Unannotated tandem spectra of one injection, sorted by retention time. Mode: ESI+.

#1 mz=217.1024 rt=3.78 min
<peaks>
217.1039 100.0
203.0851 15.5
172.9544 10.7
194.9455 6.6
190.9650 3.6
154.9436 3.6
155.0714 3.2
105.0346 2.6
131.0873 2.2
114.0487 2.1
177.0932 2.1
92.0542 1.9
</peaks>

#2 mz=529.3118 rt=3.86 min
<peaks>
529.3123 100.0
429.2244 47.0
260.1132 35.1
123.1171 30.3
89.0611 21.5
389.1985 20.8
220.0847 17.8
382.2290 17.7
430.2283 13.6
81.0711 8.4
133.0871 6.0
95.0872 5.5
99.0455 5.0
261.1211 4.9
203.0584 4.8
</peaks>

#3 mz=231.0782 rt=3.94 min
<peaks>
175.0154 100.0
212.1642 37.5
156.1041 10.2
213.1699 10.0
84.9609 5.1
176.0205 4.3
100.0402 3.8
151.1497 3.5
174.1288 3.2
83.0866 3.1
107.0858 3.0
176.9393 2.9
95.0502 2.8
130.1611 2.8
130.1241 2.7
</peaks>

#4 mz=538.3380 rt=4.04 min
<peaks>
338.2320 100.0
538.3386 57.4
339.2365 25.3
123.1167 24.8
298.2066 15.1
89.0607 5.9
195.1393 4.9
133.0870 4.3
354.3400 4.3
194.0080 4.2
123.1104 3.9
385.2529 3.9
435.2033 3.7
81.9978 3.6
</peaks>

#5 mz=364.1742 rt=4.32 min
<peaks>
364.1735 100.0
319.1425 57.8
301.1372 41.7
224.9421 28.4
206.9320 27.3
304.1574 25.3
162.1295 10.5
318.9319 8.2
240.2364 7.9
320.1514 7.6
119.8940 6.6
107.0866 6.3
236.1982 5.5
90.9777 5.3
90.9718 4.7
</peaks>

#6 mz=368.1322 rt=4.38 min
<peaks>
199.0212 100.0
321.1301 52.4
368.1336 36.6
123.1184 19.8
124.0885 16.1
322.1383 15.0
290.2266 6.8
81.0712 5.4
323.2334 4.7
200.0266 4.6
95.0864 3.9
130.8813 3.4
</peaks>

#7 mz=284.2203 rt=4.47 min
<peaks>
133.0650 100.0
245.0781 41.2
117.0714 31.9
143.0872 31.6
95.0868 24.0
89.0611 23.0
240.2353 21.2
239.1515 20.8
225.0447 12.8
109.1023 10.8
171.1185 9.3
123.0812 8.8
157.1034 8.2
123.1180 7.2
197.1348 6.7
133.0873 6.7
281.0708 5.9
117.0639 5.6
</peaks>

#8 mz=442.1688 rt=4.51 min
<peaks>
273.0581 100.0
241.0316 95.0
442.1689 47.3
395.1685 33.8
156.1039 23.8
274.0642 18.0
396.1753 9.5
363.1457 8.3
125.0977 7.1
242.0362 6.5
102.0930 5.2
160.8154 4.8
90.1156 4.0
</peaks>

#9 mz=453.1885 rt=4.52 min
<peaks>
453.1873 100.0
413.2661 26.1
123.1178 13.0
321.0741 4.4
407.9724 4.1
149.0987 3.4
99.8512 3.2
</peaks>

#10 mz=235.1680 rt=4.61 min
<peaks>
235.1676 100.0
133.0648 40.6
99.9875 32.6
117.9978 29.4
209.1206 18.9
188.9708 7.0
206.9813 5.6
135.1187 5.2
107.0865 5.0
93.0710 4.8
87.0454 4.7
191.1085 4.6
123.0815 4.4
213.9240 4.3
179.1446 4.3
98.9770 4.2
101.0609 4.0
121.1023 4.0
</peaks>

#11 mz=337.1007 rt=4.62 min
<peaks>
337.1037 100.0
149.0723 12.9
251.0618 11.5
98.9766 7.0
133.0661 6.0
131.0023 5.5
235.0988 5.4
296.1553 4.8
221.7425 4.6
149.0144 4.2
107.0866 4.0
180.1326 3.8
282.2310 3.3
116.9867 3.2
306.6712 3.2
327.0579 3.2
104.8700 3.0
</peaks>

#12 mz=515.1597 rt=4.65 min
<peaks>
225.0434 100.0
243.0538 66.4
515.1576 39.5
487.1631 38.0
293.0692 26.4
267.0541 23.8
395.1172 22.6
143.0014 22.4
265.0740 20.7
161.0121 18.5
185.0147 15.8
469.1610 15.6
488.1758 15.3
251.0633 14.8
275.0629 13.7
281.0742 12.9
323.0867 12.9
207.0357 12.8
</peaks>

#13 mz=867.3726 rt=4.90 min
<peaks>
453.1671 100.0
454.1704 29.0
437.1932 11.1
455.1675 6.9
438.1964 3.6
</peaks>

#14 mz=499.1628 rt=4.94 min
<peaks>
86.0970 100.0
499.1649 45.4
161.0143 32.0
143.0034 29.8
471.1783 27.2
87.0567 24.2
98.9766 22.3
277.0785 10.5
119.0868 10.1
185.0139 9.9
90.9776 8.5
453.1621 7.5
251.0618 7.4
435.4604 7.4
116.9870 7.2
89.0608 7.1
200.0660 6.0
122.0479 5.1
</peaks>

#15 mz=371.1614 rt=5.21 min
<peaks>
89.0610 100.0
133.0665 79.2
124.0883 75.7
109.1021 67.8
95.0866 46.6
81.0710 44.4
268.2650 42.0
133.0873 36.2
97.1023 33.5
107.0865 32.5
327.1993 31.4
123.1182 29.9
121.1027 28.3
327.0833 27.4
220.7513 23.1
329.2134 23.1
83.0865 22.9
133.1026 22.6
</peaks>

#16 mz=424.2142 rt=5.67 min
<peaks>
337.1821 100.0
355.1927 93.9
335.1666 32.1
338.1853 31.8
356.1960 27.1
333.1501 8.6
353.1769 7.7
336.1766 7.7
378.2095 4.3
109.1013 4.1
339.1855 4.0
89.0610 3.5
337.1261 2.9
189.0080 2.8
81.0712 2.7
357.2039 2.7
355.1310 2.7
383.2282 2.5
</peaks>

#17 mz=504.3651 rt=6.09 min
<peaks>
403.2089 100.0
347.1827 79.2
459.2742 47.0
291.1186 44.8
291.0820 43.8
347.1440 37.1
348.1866 28.0
403.2497 27.9
404.2123 27.7
235.0513 21.4
460.2744 18.3
404.2513 16.9
292.1216 12.3
311.2986 11.5
348.1460 7.0
403.1525 6.5
110.0722 5.8
235.0339 4.8
</peaks>

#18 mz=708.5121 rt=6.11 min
<peaks>
495.2656 100.0
439.2031 56.2
607.3909 50.5
551.3282 46.6
496.2690 43.9
663.4529 38.5
383.1405 27.7
608.3942 25.7
664.4567 25.5
552.3316 22.4
440.2062 18.8
327.0779 10.5
384.1438 8.3
497.2728 6.7
117.0911 6.2
665.4598 5.4
609.3973 4.7
553.3339 4.3
</peaks>

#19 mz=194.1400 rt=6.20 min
<peaks>
194.1429 100.0
112.0873 90.8
136.0870 85.4
111.0919 80.2
110.0716 66.6
153.1133 64.6
149.0821 60.7
177.1134 56.7
151.0977 48.0
85.0765 37.3
89.0603 35.4
138.1027 33.8
97.0764 31.7
123.0667 29.8
83.0609 29.2
152.1198 28.3
109.0765 28.3
150.1026 28.2
</peaks>

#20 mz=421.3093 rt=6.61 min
<peaks>
421.3095 100.0
365.2471 16.0
366.2506 6.1
309.1835 4.0
357.2121 1.2
310.1917 0.9
89.0612 0.9
97.1022 0.8
375.2215 0.8
117.1345 0.7
85.0772 0.6
186.9116 0.6
85.0408 0.5
</peaks>

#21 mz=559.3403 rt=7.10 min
<peaks>
279.0271 100.0
222.9646 64.6
335.0896 18.3
280.0300 14.9
204.9544 8.2
128.9231 5.9
278.9988 5.6
149.0982 5.0
223.9710 4.6
95.0504 4.2
281.0278 4.2
261.0210 3.8
127.0228 3.7
183.0862 3.2
188.9793 3.1
222.9445 2.9
224.9633 2.6
85.0772 2.4
</peaks>

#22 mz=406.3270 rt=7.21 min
<peaks>
406.3297 100.0
360.3239 76.0
361.3318 7.3
135.2068 6.7
94.7067 6.1
138.3262 6.1
168.7366 5.7
101.6962 5.1
76.8277 4.9
</peaks>

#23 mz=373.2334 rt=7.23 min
<peaks>
327.2268 100.0
90.9772 73.6
328.2310 27.6
373.2370 24.1
188.9590 3.8
143.1822 3.4
196.9325 3.2
</peaks>

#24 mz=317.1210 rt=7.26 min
<peaks>
317.1205 100.0
80.9484 19.3
90.9779 8.4
82.9462 8.2
271.1701 2.1
109.0782 2.1
</peaks>

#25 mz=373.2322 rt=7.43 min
<peaks>
327.2267 100.0
90.9771 66.8
328.2313 27.6
373.2349 26.5
327.1921 4.6
329.2470 3.5
85.0769 3.2
220.1491 2.9
77.9585 2.2
</peaks>

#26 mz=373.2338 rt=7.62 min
<peaks>
327.2271 100.0
90.9772 72.9
328.2310 26.2
373.2354 25.1
91.9236 4.1
136.0880 2.6
</peaks>

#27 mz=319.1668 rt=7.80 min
<peaks>
319.1663 100.0
184.8889 23.8
274.8546 18.5
256.8483 5.0
234.8634 3.6
252.8804 3.4
237.1158 1.6
278.1437 1.5
216.8510 1.5
280.0726 1.5
90.9778 1.5
149.0720 1.4
244.8622 1.2
246.8614 1.2
80.9491 1.2
198.8408 1.0
256.8244 1.0
272.8574 1.0
</peaks>

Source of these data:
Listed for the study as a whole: Homo sapiens, environmental samples
Mass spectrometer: Orbitrap (Q-Exactive)
Study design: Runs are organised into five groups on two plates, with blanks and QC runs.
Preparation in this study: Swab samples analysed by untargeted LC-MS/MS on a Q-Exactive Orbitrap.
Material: swab
